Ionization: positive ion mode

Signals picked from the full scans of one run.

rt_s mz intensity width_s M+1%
900 457.344 1.9e1 9 -
900 535.484 1.4e1 4 -
900 186.983 3.9e1 5 -
900 969.575 3.3e1 4 73
900 600.414 3.1e1 11 -
900 568.572 2.0e1 3 -
900 114.014 2.0e1 10 -
900 137.965 1.8e1 8 -
901 543.200 7.0e1 15 -
901 449.268 6.2e1 6 -
901 304.975 3.2e1 3 -
901 454.411 2.6e1 5 -
901 991.551 2.4e1 8 -
901 182.192 1.5e1 6 -
901 335.164 4.8e1 6 -
901 264.239 1.6e1 3 -
901 545.194 1.5e1 6 -
902 281.252 2.7e1 5 -
902 341.162 2.7e1 6 -
902 566.564 2.5e1 3 -
902 313.904 1.5e1 3 -
902 584.212 1.3e1 4 -
902 641.122 3.0e1 6 -
902 829.494 2.9e1 10 -
902 334.172 1.9e1 5 -
902 212.202 1.4e1 6 -
902 537.492 1.4e1 3 -
903 580.204 4.0e1 7 -
903 510.491 2.9e1 3 -
903 538.541 2.8e1 6 -
903 532.489 2.7e1 5 -
903 138.981 2.7e1 10 -
903 615.398 2.5e1 5 -
903 540.197 2.5e1 7 -
903 315.284 2.1e1 4 -
903 662.658 1.8e1 8 -
903 623.633 1.4e1 3 -
903 589.554 1.4e1 5 -
903 496.482 2.9e1 6 -
903 582.230 2.8e1 7 -
903 604.568 2.6e1 7 -
903 506.465 2.6e1 9 -
903 596.604 2.4e1 4 -
903 544.480 2.1e1 3 -
903 494.807 1.9e1 5 -
903 523.495 1.7e1 5 -
904 284.914 4.1e1 10 -
904 508.483 3.2e1 12 -
904 146.982 2.0e1 3 -
904 568.582 2.0e1 5 -
905 730.509 5.9e1 7 -
905 751.434 2.8e1 5 -
905 526.524 2.6e1 4 -
905 137.965 2.0e1 3 -
905 283.286 1.6e1 5 -
905 313.910 1.6e1 3 -
905 102.127 1.5e1 5 -
905 505.254 5.6e1 3 -
905 551.426 4.1e1 6 -
905 606.602 3.4e1 5 -
905 612.488 2.4e1 5 -
905 482.465 1.9e1 3 -
905 650.663 1.8e1 7 -
905 927.240 1.8e1 5 -
905 635.619 1.3e1 11 -
906 621.263 5.9e1 4 -
906 594.587 3.2e1 15 -
906 530.339 1.6e1 4 -
906 508.269 5.5e1 14 -
906 542.203 4.5e1 14 -
906 564.533 2.9e1 4 -
906 592.562 2.9e1 7 -
906 632.608 2.3e1 5 -
906 385.698 1.6e1 4 -
906 492.449 1.5e1 5 -
906 504.451 1.5e1 5 -
907 562.527 3.2e1 7 -
907 117.960 2.5e1 7 -
907 523.231 2.2e1 4 -
907 690.689 1.4e1 6 -
907 971.557 1.3e1 8 -
907 182.188 2.0e1 7 -
907 111.277 1.4e1 17 -
908 115.966 6.2e1 18 -
908 539.195 4.5e1 8 -
908 550.537 3.3e1 3 -
908 117.965 3.0e1 11 -
908 480.458 2.1e1 11 -
908 544.202 2.0e1 5 -
908 506.463 2.0e1 7 -
908 639.122 1.8e1 4 -
908 649.623 1.7e1 5 -
908 291.265 3.5e1 5 -
908 580.216 3.3e1 9 -
908 110.018 3.3e1 30 -
908 552.551 3.0e1 2 -
908 634.623 2.4e1 5 -
908 624.620 2.3e1 3 -
908 618.598 2.2e1 4 -
908 588.553 2.2e1 8 -
908 604.588 1.9e1 4 -
908 154.968 1.4e1 3 -
909 223.989 4.3e1 11 -
909 592.576 3.2e1 4 42
909 496.474 2.9e1 8 -
909 518.467 1.8e1 7 -
909 144.982 4.7e1 11 -
909 524.508 3.3e1 8 -
910 560.508 2.7e1 5 -
910 662.668 1.9e1 4 -
910 575.540 1.7e1 7 -
910 112.084 1.5e1 19 -
910 485.281 5.6e1 12 -
910 594.595 2.9e1 5 -
910 100.960 2.7e1 10 -
910 546.497 2.6e1 14 -
910 535.501 2.4e1 8 -
911 554.565 3.0e1 6 -
911 641.126 2.7e1 6 -
911 596.606 2.3e1 7 -
911 660.644 1.7e1 5 -
911 580.206 3.8e1 6 -
911 608.607 2.9e1 10 -
911 239.235 2.2e1 3 -
912 508.477 3.8e1 7 -
912 581.567 1.6e1 8 -
912 113.519 1.5e1 12 -
912 125.971 1.5e1 11 -
912 660.634 2.3e1 4 -
912 638.666 1.8e1 4 -
912 676.657 1.4e1 6 -
912 101.967 1.4e1 7 -
913 138.978 4.2e1 6 -
913 562.517 2.9e1 5 -
913 512.514 2.4e1 4 -
913 113.966 2.1e1 11 -
913 684.164 2.0e1 7 -
913 567.557 1.6e1 4 -
913 611.626 1.4e1 5 -
913 637.646 1.4e1 3 -
913 165.992 5.6e1 31 -
913 453.785 4.5e1 8 -
913 600.408 3.8e1 4 -
913 520.485 2.8e1 10 -
913 588.536 2.7e1 5 -
913 146.982 2.4e1 8 -
913 523.241 2.2e1 3 -
914 524.515 4.6e1 6 -
914 142.991 4.6e1 20 -
914 582.579 3.3e1 4 -
914 578.566 3.1e1 10 -
914 313.904 2.2e1 5 -
914 186.980 6.0e1 24 -
914 552.550 3.7e1 7 -
914 522.497 3.4e1 7 -
914 632.611 3.3e1 5 -
914 494.817 2.6e1 4 -
914 630.599 2.2e1 5 -
914 100.955 2.0e1 5 -
914 137.966 1.7e1 6 -
915 182.965 6.4e1 37 -
915 592.584 3.2e1 6 -
915 636.634 3.1e1 5 -
915 648.625 2.6e1 3 -
915 633.418 2.4e1 3 -
915 715.190 2.3e1 4 -
915 572.507 2.3e1 5 -
915 241.886 1.9e1 10 -
915 528.415 1.7e1 4 -
915 544.212 1.6e1 4 -
915 100.012 6.6e1 39 -
915 467.277 6.4e1 10 32
915 223.993 4.7e1 10 -
915 566.561 3.9e1 7 -
915 138.981 3.5e1 14 -
915 526.526 3.1e1 3 -
915 646.620 2.4e1 11 -
915 641.138 2.1e1 3 -
915 486.286 1.5e1 4 -
915 124.968 1.4e1 3 -
915 635.636 1.3e1 6 -
916 829.509 5.1e1 6 50
916 608.597 3.5e1 5 -
916 114.015 3.3e1 17 -
916 564.551 3.4e1 6 -
916 548.512 3.2e1 17 -
916 824.542 2.9e1 7 -
916 662.635 2.8e1 7 -
916 100.960 2.2e1 5 -
916 674.646 1.9e1 5 -
916 623.607 1.8e1 4 -
916 539.522 1.8e1 5 -
916 649.426 1.5e1 3 -
916 692.684 1.4e1 7 -
917 144.983 6.2e1 22 -
917 145.958 4.9e1 35 -
917 245.882 4.8e1 13 -
917 576.550 3.7e1 9 -
917 512.502 2.8e1 5 -
917 338.339 2.8e1 4 -
917 101.963 1.9e1 4 -
917 103.956 1.7e1 9 -
917 531.262 1.5e1 11 -
917 579.566 2.4e1 4 -
917 531.415 1.9e1 5 -
917 308.301 1.9e1 6 -
917 637.631 1.9e1 6 -
917 575.528 1.9e1 9 -
917 500.530 1.3e1 3 -
918 650.638 3.0e1 5 -
918 610.620 2.9e1 4 -
918 337.276 2.9e1 10 -
918 506.462 2.3e1 6 -
918 541.547 2.1e1 5 -
918 587.520 1.8e1 9 -
918 558.505 1.7e1 5 -
918 569.571 1.5e1 5 -
918 113.962 1.4e1 4 -
918 468.285 1.4e1 8 -
918 644.601 3.2e1 6 -
918 308.294 1.9e1 6 -
918 137.963 1.7e1 7 -
919 115.968 5.3e1 2 -
919 505.247 3.3e1 9 -
919 101.010 4.1e1 31 -
919 829.492 3.6e1 5 -
919 113.522 1.7e1 3 -
919 101.967 1.6e1 12 -
919 623.622 1.3e1 2 -
920 582.211 5.9e1 5 -
920 580.576 4.1e1 19 51
920 562.525 3.8e1 9 -
920 606.595 3.8e1 6 -
920 604.580 3.6e1 4 -
920 522.503 3.6e1 8 -
920 498.495 2.6e1 4 -
920 635.619 2.1e1 5 -
920 553.547 2.1e1 7 -
920 519.141 2.1e1 4 -
920 542.551 1.7e1 4 -
920 423.315 6.3e1 4 -
920 584.508 2.1e1 9 -
920 511.492 1.6e1 6 -
921 423.310 6.5e1 5 -
921 636.633 4.1e1 7 -
921 539.194 3.7e1 6 -
921 453.786 3.5e1 4 -
921 829.507 2.8e1 4 -
921 583.207 2.7e1 4 -
921 466.431 1.9e1 4 -
921 537.506 1.8e1 9 -
921 651.176 1.6e1 4 -
921 559.131 7.0e1 4 54
921 101.508 4.4e1 30 -
921 620.614 3.5e1 5 -
921 625.265 3.3e1 5 -
921 588.531 3.2e1 6 -
921 560.498 2.8e1 4 -
921 158.962 2.2e1 5 -
921 597.636 1.6e1 4 -
921 608.251 1.4e1 3 -
922 441.320 5.8e1 4 -
922 508.271 4.6e1 8 -
922 594.599 3.9e1 4 -
922 520.480 3.0e1 6 -
922 508.476 2.4e1 5 -
922 256.917 2.1e1 5 -
922 607.599 1.9e1 9 -
922 600.425 5.3e1 4 46
922 577.554 3.2e1 4 -
922 534.501 3.2e1 5 -
922 602.552 3.1e1 4 -
922 609.605 2.9e1 11 -
922 649.190 2.8e1 5 -
922 549.523 2.5e1 4 -
922 563.538 2.5e1 4 -
922 102.092 1.5e1 2 -
922 679.678 1.3e1 5 -
923 115.967 4.8e1 6 -
923 554.553 3.7e1 5 -
923 270.282 3.1e1 4 -
923 598.468 2.9e1 5 -
923 644.615 2.9e1 3 -
923 445.320 1.4e1 7 -
923 595.598 3.2e1 3 -
924 552.535 4.7e1 8 -
924 568.574 3.3e1 5 -
924 449.270 3.0e1 10 -
924 628.579 2.1e1 5 -
924 103.960 1.6e1 11 -
924 533.483 1.5e1 2 -
924 485.301 3.2e1 4 -
924 572.520 2.6e1 2 -
924 156.991 2.3e1 7 -
924 674.637 2.1e1 4 -
924 494.802 2.0e1 7 -
924 447.244 2.0e1 4 -
924 113.963 1.6e1 13 -
924 521.491 1.3e1 4 -
925 562.535 4.5e1 3 -
925 574.528 3.3e1 7 -
925 606.596 4.4e1 3 -
925 618.586 3.5e1 7 -
925 560.511 3.3e1 5 -
925 630.601 2.6e1 3 -
925 114.015 2.6e1 19 -
925 624.646 2.5e1 3 -
925 558.505 2.5e1 5 -
925 511.510 1.7e1 5 -
926 596.618 3.2e1 7 -
926 520.476 3.1e1 6 -
926 539.199 2.1e1 3 -
926 663.660 2.0e1 4 -
926 617.574 1.8e1 6 -
926 452.397 1.6e1 4 -
926 112.089 1.5e1 4 -
926 592.579 5.1e1 8 -
926 223.988 4.6e1 17 -
926 634.618 4.5e1 8 50
926 604.577 3.9e1 7 -
926 664.666 2.7e1 9 -
926 656.600 1.9e1 8 -
927 548.514 4.3e1 8 -
927 622.616 3.9e1 10 -
927 245.881 3.8e1 6 -
927 648.644 2.7e1 5 -
927 607.596 2.2e1 4 -
927 497.489 1.7e1 4 -
927 182.191 2.4e1 12 -
927 586.529 1.9e1 5 -
927 569.580 1.8e1 5 -
927 587.525 1.6e1 7 -
928 606.604 4.4e1 7 -
928 145.958 4.1e1 7 -
928 576.549 4.0e1 9 -
928 618.578 4.0e1 5 -
928 650.652 3.0e1 8 -
928 449.262 2.8e1 4 -
928 551.532 2.5e1 9 -
928 623.635 2.2e1 8 -
928 539.525 2.0e1 4 -
928 543.192 1.8e1 5 -
928 575.514 1.6e1 5 -
928 115.965 4.2e1 2 -
928 610.619 3.8e1 6 -
928 526.533 3.4e1 4 -
928 602.559 3.1e1 7 -
928 335.305 2.8e1 5 -
928 595.571 1.7e1 6 -
929 243.887 7.1e1 10 -
929 605.564 2.2e1 3 -
929 609.346 1.9e1 4 -
930 624.633 3.5e1 7 -
930 537.500 2.2e1 3 -
930 670.636 1.7e1 6 -
930 622.630 4.3e1 6 -
930 563.540 2.5e1 4 -
930 523.501 2.0e1 4 -
931 186.982 5.1e1 11 -
931 562.526 4.9e1 6 -
931 536.506 4.7e1 7 -
931 614.549 2.2e1 5 -
931 494.814 2.1e1 4 -
931 531.261 1.9e1 5 -
931 241.892 1.7e1 4 -
931 580.565 4.8e1 5 -
931 646.619 3.9e1 7 -
931 596.609 3.6e1 6 -
931 599.404 2.1e1 5 -
931 554.458 1.9e1 5 -
931 156.988 1.4e1 3 -
932 574.523 3.7e1 6 -
932 560.516 3.6e1 6 -
932 284.910 3.2e1 15 -
932 593.583 3.0e1 6 -
932 471.242 2.7e1 2 -
932 514.530 1.8e1 7 -
932 494.825 1.8e1 5 -
932 688.663 1.8e1 3 -
932 637.654 1.7e1 5 -
932 928.234 1.4e1 13 -
932 565.551 2.8e1 4 -
932 463.310 2.2e1 6 -
932 506.467 1.8e1 5 -
932 645.629 1.8e1 5 -
933 630.591 3.8e1 6 -
933 541.207 3.5e1 5 -
933 577.532 2.8e1 3 -
933 317.285 2.3e1 6 -
933 593.572 2.3e1 11 -
933 597.616 2.1e1 13 -
933 443.327 1.8e1 2 -
933 336.317 1.6e1 4 -
933 533.482 1.5e1 4 -
933 549.506 2.2e1 4 -
933 100.959 1.9e1 7 -
934 608.609 4.7e1 8 -
934 562.535 4.6e1 4 -
934 540.547 4.5e1 6 -
934 662.644 3.8e1 11 -
